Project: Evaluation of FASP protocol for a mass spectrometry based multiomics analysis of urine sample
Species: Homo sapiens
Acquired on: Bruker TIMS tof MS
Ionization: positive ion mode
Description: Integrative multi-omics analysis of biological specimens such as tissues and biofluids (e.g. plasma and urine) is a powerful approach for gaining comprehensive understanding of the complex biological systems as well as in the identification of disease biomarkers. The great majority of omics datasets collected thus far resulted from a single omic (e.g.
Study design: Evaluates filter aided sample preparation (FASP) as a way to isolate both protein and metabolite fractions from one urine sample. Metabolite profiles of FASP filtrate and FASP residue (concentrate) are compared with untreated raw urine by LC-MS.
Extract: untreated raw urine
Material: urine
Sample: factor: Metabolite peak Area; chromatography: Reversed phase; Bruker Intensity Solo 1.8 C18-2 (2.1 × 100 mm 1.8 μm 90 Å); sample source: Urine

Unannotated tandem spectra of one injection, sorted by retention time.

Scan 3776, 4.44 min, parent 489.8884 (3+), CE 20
41.0378 / 40 | 53.0388 / 29 |
61.0271 / 38 | 85.0276 / 92 |
86.0960 / 33 | 97.0275 / 33 |
101.0258 / 56 | 115.0377 / 37 |
141.1044 / 26 | 145.0950 / 97 |
159.0731 / 25 | 169.9750 / 26 |
183.0736 / 38 | 196.1288 / 36 |
215.1576 / 31 | 223.1354 / 41 |
275.1313 / 29 | 292.1552 / 32 |
335.1809 / 28 | 353.1682 / 90 |
364.1631 / 46 | 410.2269 / 100 |
454.2287 / 36 | 481.5635 / 39 |
500.2346 / 35 | 584.7715 / 36 |
606.2803 / 33 | 819.4499 / 36

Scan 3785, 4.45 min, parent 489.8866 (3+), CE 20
43.0184 / 57 | 45.0343 / 52 |
55.0179 / 51 | 57.0321 / 49 |
61.0278 / 85 | 84.0799 / 46 |
97.0291 / 45 | 110.0936 / 46 |
145.0462 / 97 | 157.0736 / 60 |
173.0533 / 71 | 244.0874 / 50 |
256.0194 / 52 | 285.1171 / 59 |
290.1331 / 100 | 310.1545 / 64 |
353.1654 / 98 | 354.1664 / 47 |
404.5273 / 49 | 410.2237 / 48 |
430.0292 / 49 | 461.8946 / 71 |
467.3488 / 59 | 484.8766 / 61 |
492.4992 / 48 | 545.2291 / 56 |
572.2801 / 48 | 628.2836 / 53

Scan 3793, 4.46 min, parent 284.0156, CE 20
43.0171 / 40 | 45.0329 / 100 |
50.0155 / 22 | 53.0369 / 25 |
57.0340 / 46 | 72.0435 / 37 |
72.0977 / 24 | 74.0322 / 18 |
90.9472 / 18 | 99.0558 / 19 |
111.0743 / 17 | 122.0695 / 27 |
132.0524 / 21 | 134.0532 / 23 |
135.0291 / 44 | 150.0161 / 18 |
152.0557 / 40 | 156.0552 / 22 |
156.0781 / 26 | 159.0638 / 23 |
165.1022 / 16 | 168.0716 / 17 |
179.1161 / 19 | 204.0606 / 17 |
223.0551 / 19 | 228.1411 / 19 |
255.1401 / 17 | 265.1277 / 26

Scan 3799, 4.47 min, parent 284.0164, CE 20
41.0379 / 34 | 43.0168 / 35 |
43.0538 / 37 | 45.0339 / 25 |
45.0435 / 30 | 55.0179 / 30 |
55.0546 / 26 | 56.0469 / 44 |
57.0334 / 100 | 69.0692 / 30 |
71.0492 / 38 | 71.0685 / 38 |
88.0367 / 29 | 100.0760 / 51 |
110.0334 / 55 | 116.0684 / 35 |
135.0288 / 19 | 152.0531 / 76 |
152.0773 / 27 | 156.0585 / 26 |
158.0557 / 23 | 163.0452 / 22 |
177.9641 / 30 | 180.0622 / 20 |
187.0329 / 41 | 195.0669 / 23 |
238.0159 / 36 | 238.1158 / 27

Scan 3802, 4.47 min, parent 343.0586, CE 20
76.0213 / 23 | 108.0809 / 15 |
110.0578 / 19 | 110.0705 / 23 |
120.0422 / 23 | 124.0184 / 19 |
124.0725 / 18 | 130.0476 / 25 |
132.0101 / 15 | 149.0726 / 15 |
150.0392 / 27 | 156.0729 / 16 |
157.0779 / 14 | 166.0466 / 19 |
166.0834 / 100 | 167.0287 / 47 |
167.0892 / 32 | 168.0623 / 16 |
168.1001 / 57 | 178.0487 / 31 |
179.0221 / 20 | 180.0415 / 18 |
211.1430 / 33 | 231.1442 / 15 |
254.0406 / 21 | 255.0073 / 14 |
296.0586 / 18 | 343.0582 / 31

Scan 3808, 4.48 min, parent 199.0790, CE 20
42.0333 / 100 | 43.0320 / 47 |
51.2065 / 10 | 55.0181 / 55 |
55.0515 / 64 | 56.0487 / 49 |
56.3430 / 39 | 58.0516 / 55 |
69.2128 / 10 | 80.4404 / 10 |
86.0599 / 19 | 95.9441 / 10 |
103.0527 / 74 | 112.3565 / 10 |
125.0091 / 10 | 129.0193 / 10 |
154.4217 / 10 | 155.0534 / 47 |
156.0631 / 39 | 171.0889 / 80 |
172.2870 / 27 | 180.0998 / 47 |
183.7976 / 10

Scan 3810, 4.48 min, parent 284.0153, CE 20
43.0278 / 69 | 43.0538 / 27 |
45.0338 / 100 | 55.0543 / 58 |
56.0495 / 51 | 57.0333 / 35 |
57.0699 / 40 | 61.0266 / 19 |
61.0371 / 21 | 67.0542 / 31 |
69.0689 / 44 | 70.0659 / 60 |
72.0780 / 37 | 83.0605 / 35 |
89.0583 / 39 | 110.0691 / 42 |
128.0869 / 42 | 135.0288 / 60 |
136.0723 / 39 | 143.0889 / 32 |
150.0645 / 30 | 152.0549 / 95 |
173.0417 / 23 | 204.0617 / 57 |
221.1390 / 29 | 222.1101 / 15 |
265.1271 / 20 | 267.1523 / 19

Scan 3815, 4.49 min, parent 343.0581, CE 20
42.0325 / 23 | 45.0319 / 16 |
55.0169 / 13 | 60.0429 / 17 |
83.0494 / 17 | 109.0505 / 60 |
110.0579 / 19 | 110.0687 / 14 |
112.0486 / 18 | 127.0486 / 13 |
139.0477 / 17 | 162.0173 / 15 |
162.0369 / 17 | 166.0481 / 25 |
166.0843 / 100 | 166.1180 / 15 |
167.0283 / 63 | 167.0690 / 13 |
168.0994 / 72 | 172.0734 / 14 |
199.0161 / 22 | 211.1409 / 18 |
237.0427 / 16 | 237.9970 / 18 |
240.9932 / 14 | 246.0926 / 13 |
252.0184 / 16 | 280.1382 / 15

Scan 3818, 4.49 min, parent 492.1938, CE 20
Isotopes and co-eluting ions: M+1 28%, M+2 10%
43.0167 / 15 | 84.0433 / 35 |
137.0574 / 37 | 148.1109 / 30 |
151.1213 / 16 | 156.0279 / 24 |
179.1520 / 31 | 185.0887 / 19 |
186.1252 / 14 | 188.9519 / 18 |
204.1305 / 18 | 205.0704 / 16 |
211.0087 / 15 | 223.1379 / 14 |
257.1115 / 13 | 261.1620 / 28 |
308.1432 / 19 | 309.1735 / 16 |
310.1528 / 16 | 335.1579 / 43 |
352.6533 / 19 | 353.1642 / 100 |
354.1723 / 32 | 371.1749 / 64 |
372.1820 / 19 | 387.1449 / 15 |
448.0119 / 17 | 464.2314 / 17

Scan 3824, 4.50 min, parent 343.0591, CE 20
43.0526 / 15 | 45.0522 / 19 |
51.0233 / 23 | 53.0388 / 20 |
57.0317 / 40 | 58.0356 / 13 |
58.9930 / 17 | 70.0639 / 18 |
71.0486 / 17 | 71.0662 / 17 |
82.0641 / 18 | 84.0798 / 16 |
94.0640 / 16 | 109.0502 / 72 |
110.0559 / 13 | 110.0695 / 29 |
166.0836 / 100 | 167.0311 / 33 |
168.1000 / 93 | 169.1047 / 20 |
181.1073 / 20 | 186.0543 / 15 |
199.0045 / 18 | 204.1094 / 13 |
211.1405 / 34 | 212.1453 / 18 |
301.1919 / 13 | 302.0135 / 13

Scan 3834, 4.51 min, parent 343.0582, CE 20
44.0493 / 35 | 70.0628 / 29 |
84.0784 / 26 | 86.0603 / 72 |
95.0581 / 30 | 109.0507 / 54 |
110.0574 / 26 | 120.0409 / 21 |
131.0571 / 32 | 132.0089 / 45 |
133.0655 / 23 | 134.0552 / 40 |
135.0655 / 32 | 149.0785 / 22 |
150.0901 / 49 | 162.1254 / 30 |
166.0470 / 26 | 166.0847 / 100 |
166.1212 / 29 | 168.0999 / 50 |
171.0867 / 26 | 177.0280 / 23 |
180.0859 / 31 | 186.0541 / 24 |
191.0359 / 26 | 210.0676 / 32 |
211.1411 / 79 | 299.1117 / 23

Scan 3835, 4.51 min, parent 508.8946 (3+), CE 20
55.0176 / 58 | 57.0330 / 59 |
69.0332 / 65 | 73.0272 / 51 |
116.0686 / 56 | 130.0465 / 58 |
136.0375 / 55 | 142.0589 / 73 |
143.1173 / 71 | 145.0482 / 99 |
145.0826 / 86 | 181.0480 / 53 |
203.0491 / 62 | 207.0853 / 67 |
221.0975 / 68 | 240.1327 / 55 |
265.0781 / 51 | 314.0927 / 53 |
352.1436 / 64 | 371.1793 / 65 |
451.7396 / 68 | 459.7558 / 60 |
466.1731 / 67 | 557.2621 / 87 |
681.8121 / 100 | 682.3143 / 72 |
876.4653 / 65 | 941.4573 / 53

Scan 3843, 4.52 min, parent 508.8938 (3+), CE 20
43.0167 / 41 | 43.0256 / 50 |
43.0537 / 54 | 45.0346 / 34 |
57.0324 / 60 | 71.0372 / 38 |
85.0276 / 80 | 110.0690 / 34 |
115.0393 / 37 | 139.0988 / 59 |
145.0468 / 32 | 145.0946 / 37 |
185.0889 / 34 | 187.0312 / 40 |
214.1235 / 43 | 215.1203 / 35 |
216.0341 / 31 | 244.1024 / 35 |
282.1121 / 31 | 438.7418 / 39 |
448.7343 / 34 | 460.7401 / 42 |
471.7423 / 33 | 519.7590 / 100 |
532.2744 / 32 | 578.2682 / 40 |
582.7707 / 50 | 682.8695 / 41

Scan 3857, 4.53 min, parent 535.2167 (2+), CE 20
58.0656 / 27 | 61.0264 / 61 |
75.0411 / 31 | 81.0325 / 33 |
86.0630 / 36 | 124.0373 / 29 |
125.0689 / 42 | 169.0597 / 28 |
185.0874 / 28 | 186.0885 / 34 |
211.1035 / 33 | 222.0797 / 31 |
225.0861 / 38 | 227.1013 / 27 |
254.0716 / 35 | 271.1052 / 34 |
364.1605 / 29 | 373.1679 / 100 |
373.6684 / 60 | 394.6742 / 31 |
430.7132 / 43 | 454.1935 / 67 |
455.2004 / 35 | 483.2033 / 27 |
630.2625 / 52 | 631.2676 / 27 |
745.3258 / 48 | 746.3251 / 54

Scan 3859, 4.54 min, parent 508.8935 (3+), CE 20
43.0174 / 35 | 45.0331 / 42 |
55.0165 / 32 | 61.0272 / 89 |
62.9812 / 35 | 70.0654 / 49 |
73.0298 / 44 | 85.0304 / 39 |
86.0949 / 46 | 97.0261 / 43 |
116.0681 / 52 | 143.1152 / 40 |
145.0483 / 42 | 156.0743 / 31 |
165.0495 / 39 | 218.0144 / 36 |
241.1274 / 36 | 244.0882 / 31 |
285.1536 / 31 | 435.2206 / 33 |
438.7385 / 73 | 447.6629 / 49 |
459.7394 / 100 | 473.7029 / 33 |
492.7455 / 56 | 600.7844 / 73 |
619.7832 / 32 | 681.8052 / 32

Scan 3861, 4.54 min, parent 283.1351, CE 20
41.0377 / 28 | 42.0344 / 24 |
43.0289 / 38 | 44.0125 / 19 |
45.0334 / 100 | 46.0474 / 28 |
55.0169 / 25 | 55.0545 / 82 |
56.0502 / 54 | 57.0689 / 42 |
69.0703 / 19 | 70.0641 / 25 |
71.0501 / 25 | 97.0251 / 21 |
107.0325 / 48 | 126.0247 / 27 |
135.0280 / 38 | 138.0740 / 29 |
142.0849 / 29 | 152.0553 / 76 |
196.0958 / 30 | 215.1093 / 25 |
221.1358 / 35 | 237.1324 / 21 |
241.1254 / 27 | 260.1682 / 23 |
265.1231 / 29 | 266.1458 / 32

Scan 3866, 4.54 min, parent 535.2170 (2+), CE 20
41.0384 / 25 | 43.0196 / 22 |
68.0484 / 21 | 69.0339 / 30 |
73.0287 / 27 | 85.0276 / 44 |
130.0841 / 21 | 137.0808 / 21 |
145.0488 / 56 | 171.0718 / 62 |
213.1193 / 31 | 222.0760 / 23 |
230.0742 / 24 | 239.1120 / 23 |
250.6161 / 24 | 274.1360 / 28 |
300.1185 / 26 | 343.1558 / 26 |
373.1656 / 100 | 445.1888 / 22 |
454.1958 / 45 | 455.6935 / 24 |
507.2220 / 27 | 532.6923 / 24 |
535.2148 / 24 | 547.9148 / 26 |
630.2614 / 45 | 746.3262 / 24

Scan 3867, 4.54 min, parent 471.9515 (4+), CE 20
41.0361 / 40 | 43.0193 / 30 |
44.0486 / 94 | 70.0636 / 79 |
110.0699 / 43 | 115.9513 / 30 |
119.0486 / 36 | 127.0474 / 30 |
129.1008 / 46 | 136.0722 / 51 |
181.0562 / 44 | 217.0794 / 100 |
225.0932 / 33 | 245.0708 / 42 |
253.0865 / 42 | 259.1037 / 31 |
320.0908 / 42 | 413.7170 / 35 |
432.5327 / 60 | 466.6419 / 44 |
493.8817 / 30 | 517.5763 / 36 |
523.8979 / 34 | 541.2406 / 53 |
541.5760 / 32 | 558.2822 / 34 |
637.7307 / 31 | 712.8132 / 68

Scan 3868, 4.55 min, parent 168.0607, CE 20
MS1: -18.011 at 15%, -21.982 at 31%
53.0367 / 100 | 86.0582 / 8 |
91.1228 / 8 | 107.9359 / 8 |
124.0619 / 8 | 149.8660 / 8 |
158.8911 / 8

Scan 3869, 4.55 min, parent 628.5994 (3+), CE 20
56.0570 / 14 | 110.0707 / 18 |
138.0520 / 13 | 171.0729 / 13 |
185.0764 / 12 | 217.0826 / 15 |
218.0565 / 12 | 221.0888 / 16 |
226.1056 / 13 | 245.0737 / 14 |
290.1199 / 14 | 296.1068 / 12 |
403.1783 / 13 | 429.1073 / 13 |
430.1269 / 12 | 518.9021 / 16 |
523.9061 / 14 | 547.2495 / 13 |
547.5745 / 25 | 548.3126 / 12 |
597.2497 / 15 | 628.5955 / 100 |
630.2670 / 16 | 650.3067 / 13 |
784.8419 / 16 | 785.8577 / 13 |
820.3617 / 13 | 820.8643 / 18

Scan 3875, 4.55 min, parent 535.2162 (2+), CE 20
44.0199 / 23 | 44.0492 / 39 |
57.0327 / 46 | 61.0292 / 37 |
70.0642 / 37 | 111.0891 / 21 |
116.0683 / 25 | 122.0689 / 22 |
127.0385 / 19 | 127.0882 / 25 |
145.0474 / 50 | 171.0748 / 21 |
212.9772 / 21 | 245.0707 / 21 |
247.0754 / 20 | 276.0003 / 25 |
432.6923 / 26 | 454.1896 / 53 |
454.2181 / 20 | 454.6871 / 25 |
454.7100 / 21 | 475.2951 / 25 |
483.2121 / 20 | 504.5355 / 32 |
547.5801 / 30 | 619.7631 / 23 |
630.2681 / 40 | 745.3235 / 100

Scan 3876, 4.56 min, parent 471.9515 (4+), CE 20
44.0489 / 100 | 60.0415 / 18 |
61.0470 / 14 | 73.0272 / 20 |
84.0433 / 18 | 95.0565 / 16 |
110.0696 / 43 | 140.0317 / 13 |
166.0955 / 13 | 180.0969 / 17 |
217.0788 / 20 | 222.0756 / 14 |
239.1099 / 20 | 245.0732 / 17 |
267.1037 / 24 | 370.8434 / 15 |
474.2822 / 14 | 492.5541 / 15 |
517.5620 / 14 | 518.2219 / 19 |
523.8982 / 45 | 524.2301 / 14 |
541.2425 / 19 | 547.2438 / 22 |
548.3030 / 21 | 648.3053 / 23 |
736.3173 / 14 | 756.8557 / 14

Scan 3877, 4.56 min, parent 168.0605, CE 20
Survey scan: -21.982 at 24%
42.0448 / 69 | 61.8959 / 13 |
66.0426 / 75 | 67.0412 / 31 |
68.0463 / 100 | 96.0552 / 73 |
97.0527 / 13 | 117.0629 / 13 |
121.0452 / 75 | 133.0715 / 37 |
149.1050 / 75

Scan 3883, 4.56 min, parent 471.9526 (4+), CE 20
44.0494 / 100 | 56.0487 / 45 |
60.0550 / 25 | 70.0272 / 27 |
85.0273 / 26 | 102.0538 / 77 |
110.0694 / 89 | 120.0507 / 24 |
139.0456 / 25 | 165.9703 / 31 |
182.0802 / 70 | 217.0788 / 83 |
245.0733 / 71 | 306.1127 / 33 |
408.8568 / 25 | 432.5397 / 34 |
471.9504 / 31 | 474.1991 / 31 |
504.8991 / 28 | 517.5615 / 29 |
523.5640 / 52 | 547.5622 / 36 |
548.3059 / 37 | 550.3077 / 34 |
555.2679 / 43 | 648.3007 / 30 |
649.3049 / 36 | 843.4356 / 27

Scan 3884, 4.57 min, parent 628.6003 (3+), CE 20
123.0523 / 16 | 124.0074 / 14 |
136.0607 / 13 | 138.0504 / 14 |
178.0456 / 12 | 181.0562 / 21 |
186.0569 / 16 | 198.9493 / 13 |
217.0796 / 40 | 245.0729 / 29 |
249.0933 / 20 | 316.1096 / 21 |
359.1095 / 13 | 420.1158 / 13 |
455.2058 / 13 | 547.2454 / 17 |
547.9073 / 24 | 551.2191 / 15 |
591.2584 / 19 | 602.9178 / 22 |
628.5965 / 100 | 645.7328 / 14 |
649.3096 / 13 | 770.3029 / 17 |
785.8456 / 15 | 785.8710 / 14 |
811.3610 / 15 | 820.3627 / 20

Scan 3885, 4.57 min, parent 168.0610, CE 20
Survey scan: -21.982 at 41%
44.0170 / 14 | 48.9378 / 14 |
56.0496 / 100 | 57.9160 / 14 |
73.9650 / 14 | 109.1493 / 14 |
150.0541 / 67

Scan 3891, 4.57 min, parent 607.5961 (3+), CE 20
60.0430 / 33 | 69.0326 / 40 |
136.0613 / 46 | 144.0830 / 43 |
171.0748 / 41 | 185.0895 / 30 |
187.1022 / 31 | 206.0889 / 38 |
213.0321 / 31 | 217.0818 / 28 |
273.1040 / 36 | 311.1661 / 37 |
347.1533 / 49 | 363.1945 / 27 |
385.1462 / 27 | 391.8621 / 51 |
445.8759 / 31 | 499.5524 / 28 |
499.8969 / 100 | 550.2648 / 27 |
553.5764 / 28 | 554.1936 / 30 |
602.7475 / 40 | 607.5960 / 35 |
609.5940 / 33 | 668.3171 / 40 |
748.8391 / 36 | 749.8545 / 28

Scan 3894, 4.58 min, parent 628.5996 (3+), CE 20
41.0420 / 31 | 57.0332 / 48 |
110.0696 / 63 | 127.0380 / 43 |
155.7058 / 30 | 172.0589 / 36 |
183.0758 / 51 | 190.0781 / 25 |
199.0714 / 36 | 213.1202 / 40 |
217.0801 / 57 | 221.1021 / 34 |
232.1384 / 30 | 245.0726 / 43 |
257.1122 / 29 | 261.9833 / 31 |
368.1761 / 26 | 550.7319 / 50 |
616.8137 / 41 | 622.6006 / 48 |
628.5986 / 72 | 630.2676 / 30 |
634.2894 / 34 | 638.2986 / 44 |
756.3381 / 44 | 782.8071 / 54 |
784.8540 / 46 | 820.8582 / 100

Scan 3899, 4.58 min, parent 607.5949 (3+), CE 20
41.0381 / 35 | 53.0388 / 51 |
56.0477 / 36 | 84.0421 / 36 |
116.0705 / 61 | 127.0350 / 33 |
145.0947 / 46 | 153.0634 / 72 |
171.0721 / 32 | 173.0885 / 35 |
198.0325 / 40 | 242.1439 / 29 |
248.0996 / 41 | 274.1524 / 37 |
347.1569 / 33 | 418.2346 / 40 |
445.5467 / 44 | 457.1699 / 38 |
479.2510 / 33 | 499.5610 / 100 |
528.7455 / 33 | 553.5769 / 33 |
586.7862 / 54 | 651.3123 / 31 |
668.3131 / 35 | 669.3167 / 43 |
691.5878 / 31 | 830.8704 / 31

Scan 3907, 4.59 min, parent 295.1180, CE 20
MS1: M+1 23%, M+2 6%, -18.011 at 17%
41.0369 / 54 | 42.0327 / 75 |
42.0436 / 80 | 55.0176 / 55 |
55.0554 / 65 | 69.0439 / 62 |
81.0446 / 47 | 110.0687 / 59 |
118.0295 / 59 | 122.0566 / 56 |
127.0523 / 54 | 136.0723 / 100 |
145.0755 / 84 | 149.0919 / 45 |
152.0574 / 54 | 163.1067 / 98 |
174.0873 / 52 | 175.0719 / 46 |
176.1146 / 75 | 184.0896 / 45 |
189.1113 / 71 | 202.1193 / 76 |
203.1279 / 64 | 217.1051 / 57 |
219.0713 / 55 | 222.1035 / 72 |
231.1244 / 61 | 249.1143 / 66

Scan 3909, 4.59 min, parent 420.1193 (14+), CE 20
43.0174 / 46 | 70.0284 / 51 |
70.0631 / 46 | 70.0732 / 43 |
84.0421 / 51 | 100.0358 / 66 |
110.9733 / 47 | 116.0737 / 49 |
132.0809 / 42 | 136.0375 / 42 |
144.0622 / 49 | 181.0592 / 60 |
185.0486 / 54 | 186.0568 / 58 |
186.0717 / 47 | 217.1145 / 100 |
230.1111 / 42 | 240.0814 / 42 |
245.0722 / 56 | 245.0952 / 50 |
245.1082 / 62 | 246.9685 / 42 |
291.0952 / 57 | 291.1520 / 56 |
306.1530 / 60 | 320.0843 / 57 |
375.1298 / 48 | 403.0588 / 56

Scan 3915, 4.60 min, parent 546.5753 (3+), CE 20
57.0331 / 66 | 70.0640 / 47 |
82.0626 / 63 | 85.0282 / 62 |
86.0946 / 55 | 91.0386 / 50 |
112.0486 / 44 | 116.0672 / 46 |
129.0977 / 59 | 145.0446 / 50 |
150.0531 / 52 | 187.0662 / 50 |
223.1044 / 55 | 284.0115 / 54 |
316.1034 / 61 | 330.8444 / 66 |
438.2355 / 50 | 438.5450 / 62 |
496.2588 / 49 | 567.2759 / 49 |
576.3027 / 44 | 576.7860 / 100 |
615.7877 / 47 | 657.3088 / 75 |
657.8129 / 77 | 721.3251 / 53 |
738.3323 / 85 | 738.8326 / 64

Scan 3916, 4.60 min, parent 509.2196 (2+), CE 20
44.0488 / 100 | 60.0439 / 41 |
100.0762 / 31 | 138.0521 / 46 |
146.0503 / 30 | 164.0436 / 33 |
173.0910 / 33 | 180.1153 / 35 |
203.1032 / 34 | 205.1325 / 33 |
209.0934 / 37 | 226.0675 / 34 |
247.1244 / 35 | 268.0969 / 35 |
342.1406 / 39 | 381.0488 / 42 |
429.6927 / 42 | 470.1557 / 50 |
473.7002 / 94 | 474.2035 / 28 |
509.2213 / 43 | 510.7288 / 27 |
511.2225 / 38 | 551.9276 / 50 |
575.2551 / 48 | 576.7253 / 43 |
616.9421 / 41 | 833.3471 / 41

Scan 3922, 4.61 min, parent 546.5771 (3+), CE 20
43.0173 / 29 | 43.0538 / 24 |
57.0333 / 22 | 61.0282 / 53 |
74.0586 / 22 | 85.0287 / 22 |
86.0596 / 23 | 100.0732 / 32 |
116.0705 / 22 | 127.0385 / 31 |
136.0558 / 26 | 160.0717 / 23 |
254.1093 / 22 | 257.9720 / 23 |
285.1540 / 38 | 449.7266 / 28 |
466.5439 / 27 | 486.2569 / 39 |
492.8940 / 36 | 495.2570 / 100 |
495.7629 / 58 | 507.2562 / 26 |
558.7778 / 25 | 576.2808 / 27 |
657.3137 / 78 | 738.3354 / 32 |
1036.7664 / 23 | 1257.9266 / 26

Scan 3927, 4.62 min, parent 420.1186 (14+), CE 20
42.0332 / 100 | 43.0173 / 53 |
70.0273 / 50 | 70.0651 / 38 |
84.0425 / 78 | 88.0365 / 49 |
101.0226 / 34 | 125.0585 / 41 |
129.0638 / 47 | 130.0853 / 41 |
134.0412 / 36 | 139.0488 / 79 |
148.0584 / 58 | 149.0798 / 42 |
185.0502 / 64 | 205.1079 / 65 |
210.0560 / 35 | 217.0818 / 47 |
228.0461 / 36 | 243.1386 / 39 |
272.0997 / 38 | 278.0706 / 34 |
290.1443 / 36 | 330.0846 / 41 |
339.0972 / 43 | 341.1414 / 39 |
606.7556 / 44 | 935.8668 / 34

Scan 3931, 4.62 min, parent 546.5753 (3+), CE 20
43.0185 / 28 | 45.0323 / 39 |
57.0322 / 24 | 61.0273 / 100 |
69.0322 / 37 | 85.0271 / 91 |
116.0711 / 25 | 127.0372 / 61 |
145.0474 / 50 | 171.0744 / 33 |
185.0892 / 44 | 265.0889 / 25 |
330.8419 / 31 | 379.1886 / 23 |
384.5303 / 31 | 411.7065 / 22 |
486.7503 / 24 | 492.5726 / 22 |
495.2603 / 63 | 495.7581 / 44 |
535.2632 / 29 | 576.2853 / 78 |
576.7911 / 31 | 657.3065 / 30 |
657.8048 / 48 | 738.3318 / 47 |
738.8319 / 33 | 989.5143 / 29

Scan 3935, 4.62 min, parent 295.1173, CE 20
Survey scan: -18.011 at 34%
42.0336 / 38 | 43.0177 / 44 |
46.0652 / 46 | 55.0402 / 51 |
57.0322 / 38 | 57.0530 / 50 |
58.0512 / 52 | 89.0584 / 40 |
104.0464 / 51 | 108.0391 / 79 |
123.0774 / 59 | 127.0382 / 41 |
131.0569 / 45 | 147.0887 / 59 |
148.0868 / 70 | 149.0874 / 37 |
151.0462 / 39 | 155.0686 / 45 |
160.0846 / 100 | 174.0992 / 44 |
186.0994 / 38 | 187.0959 / 36 |
188.1169 / 40 | 189.1101 / 56 |
194.1264 / 50 | 202.1216 / 44 |
232.1221 / 36 | 277.1027 / 56

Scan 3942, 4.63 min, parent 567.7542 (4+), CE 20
44.0505 / 68 | 61.0270 / 62 |
70.0638 / 68 | 85.0829 / 73 |
142.0488 / 85 | 144.0737 / 62 |
171.0731 / 77 | 186.1245 / 64 |
187.0701 / 95 | 245.0215 / 73 |
249.0492 / 82 | 316.0810 / 87 |
326.1585 / 67 | 476.0160 / 59 |
512.5537 / 78 | 516.2314 / 100 |
518.5691 / 82 | 544.2450 / 72 |
544.4810 / 83 | 563.7512 / 78 |
566.2516 / 60 | 570.2633 / 69 |
607.5962 / 87 | 614.9415 / 81 |
640.2498 / 72 | 656.9443 / 76 |
750.9922 / 60 | 774.3220 / 67

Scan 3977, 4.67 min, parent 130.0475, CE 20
42.0333 / 18 | 43.0113 / 5 |
43.0175 / 23 | 51.0220 / 8 |
56.0485 / 100 | 58.9961 / 12 |
84.0446 / 4

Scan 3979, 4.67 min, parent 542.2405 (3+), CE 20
43.0177 / 61 | 70.0656 / 57 |
86.0567 / 53 | 114.0641 / 45 |
116.0687 / 81 | 143.0794 / 43 |
173.0524 / 71 | 173.0865 / 37 |
187.0790 / 48 | 198.0855 / 51 |
223.1044 / 53 | 252.0990 / 38 |
257.0203 / 44 | 286.1337 / 71 |
312.1374 / 36 | 398.1195 / 49 |
421.1733 / 37 | 536.2359 / 47 |
536.5765 / 45 | 537.2435 / 47 |
548.7504 / 74 | 605.7767 / 48 |
611.0526 / 44 | 661.7751 / 41 |
670.2915 / 100 | 691.3232 / 42 |
696.6439 / 54 | 755.3254 / 81

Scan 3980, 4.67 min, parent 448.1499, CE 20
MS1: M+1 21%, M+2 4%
70.0637 / 9 | 113.0319 / 12 |
114.0520 / 13 | 126.0549 / 29 |
127.0483 / 13 | 132.0124 / 10 |
138.0527 / 100 | 139.0569 / 16 |
144.0651 / 16 | 146.0749 / 9 |
156.0762 / 12 | 169.0656 / 12 |
175.0032 / 12 | 180.0141 / 12 |
182.0075 / 10 | 186.0718 / 59 |
187.1047 / 11 | 204.0830 / 56 |
205.0862 / 15 | 211.0635 / 10 |
221.0907 / 12 | 230.1155 / 13 |
241.0796 / 11 | 254.9769 / 10 |
314.0757 / 13 | 406.6856 / 12 |
424.7095 / 9 | 435.7181 / 13

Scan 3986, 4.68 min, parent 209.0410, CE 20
43.0176 / 61 | 48.3175 / 13 |
53.0012 / 83 | 53.0370 / 41 |
54.0338 / 100 | 55.7021 / 13 |
86.6702 / 14 | 120.0805 / 92 |
135.0907 / 45 | 136.1103 / 56 |
147.0682 / 49 | 180.0996 / 77

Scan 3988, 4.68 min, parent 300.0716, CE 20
43.0536 / 20 | 44.0119 / 24 |
44.0487 / 100 | 45.0333 / 27 |
55.0530 / 38 | 70.0314 / 24 |
70.0641 / 20 | 81.0419 / 40 |
81.0687 / 25 | 85.0262 / 52 |
88.0196 / 53 | 109.0379 / 29 |
113.9599 / 27 | 114.0635 / 23 |
124.0479 / 67 | 129.0998 / 21 |
134.0246 / 47 | 136.0517 / 20 |
154.0587 / 24 | 167.0523 / 85 |
168.0577 / 25 | 177.0635 / 23 |
178.0492 / 22 | 179.0542 / 64 |
180.0583 / 25 | 197.0647 / 48 |
235.0775 / 19 | 266.0984 / 27

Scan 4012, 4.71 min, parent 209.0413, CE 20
44.0493 / 67 | 45.0322 / 74 |
46.0677 / 67 | 51.0221 / 62 |
55.0622 / 59 | 81.0318 / 57 |
95.0351 / 84 | 121.0377 / 62 |
129.2872 / 13 | 133.0728 / 68 |
136.0981 / 62 | 145.0056 / 36 |
148.0972 / 13 | 149.1050 / 67 |
150.6173 / 13 | 153.0397 / 55 |
164.1019 / 54 | 164.1146 / 100 |
180.0854 / 68 | 181.0594 / 67 |
191.0793 / 51

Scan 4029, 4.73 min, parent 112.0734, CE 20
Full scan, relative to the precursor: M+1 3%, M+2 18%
43.0176 / 78 | 52.0252 / 15 |
70.0640 / 100

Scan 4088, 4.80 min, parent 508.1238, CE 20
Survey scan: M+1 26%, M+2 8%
140.0428 / 9 | 150.0528 / 30 |
165.0384 / 3 | 166.0227 / 5 |
168.0265 / 4 | 183.0483 / 100 |
184.0516 / 6 | 290.1285 / 4 |
326.0811 / 29 | 327.0854 / 3

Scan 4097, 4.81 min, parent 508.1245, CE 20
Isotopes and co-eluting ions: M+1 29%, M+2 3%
140.0426 / 11 | 150.0521 / 42 |
151.0559 / 4 | 166.0225 / 2 |
183.0486 / 100 | 184.0513 / 5 |
290.1303 / 2 | 326.0826 / 34 |
327.0871 / 5

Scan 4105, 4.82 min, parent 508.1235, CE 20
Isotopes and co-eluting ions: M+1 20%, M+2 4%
140.0434 / 8 | 150.0525 / 36 |
151.0560 / 4 | 166.0220 / 4 |
183.0484 / 100 | 184.0511 / 7 |
326.0814 / 29 | 327.0857 / 4

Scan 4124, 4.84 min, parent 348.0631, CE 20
43.0165 / 81 | 44.0484 / 28 |
45.0322 / 25 | 55.0526 / 30 |
59.0481 / 35 | 69.0349 / 30 |
69.0690 / 30 | 70.0642 / 31 |
72.0771 / 33 | 72.0831 / 31 |
73.0646 / 39 | 88.0394 / 31 |
97.0235 / 30 | 123.0419 / 28 |
138.0278 / 27 | 140.0441 / 63 |
170.0505 / 47 | 172.0348 / 100 |
174.1460 / 69 | 183.0479 / 46 |
184.0966 / 34 | 187.1042 / 25 |
190.0436 / 27 | 210.1083 / 36 |
227.0382 / 25 | 228.6206 / 42 |
231.0572 / 64 | 331.0280 / 25

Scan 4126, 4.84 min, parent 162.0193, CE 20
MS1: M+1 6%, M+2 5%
43.9920 / 16 | 52.0303 / 21 |
63.0215 / 53 | 74.9889 / 47 |
116.0468 / 100 | 134.0592 / 74

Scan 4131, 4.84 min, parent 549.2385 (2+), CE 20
70.0645 / 28 | 86.0568 / 13 |
128.0860 / 14 | 131.0659 / 14 |
136.0630 / 11 | 136.0753 / 11 |
139.9977 / 12 | 172.0761 / 19 |
179.0555 / 14 | 197.0405 / 16 |
221.0617 / 26 | 229.1102 / 31 |
316.0941 / 19 | 369.6658 / 11 |
456.7207 / 13 | 474.7003 / 11 |
483.7116 / 44 | 484.2045 / 14 |
484.7162 / 17 | 513.7179 / 11 |
514.2216 / 27 | 514.7189 / 13 |
542.1837 / 14 | 549.2387 / 100 |
552.1009 / 12 | 699.2904 / 31 |
869.3670 / 35 | 871.3660 / 14
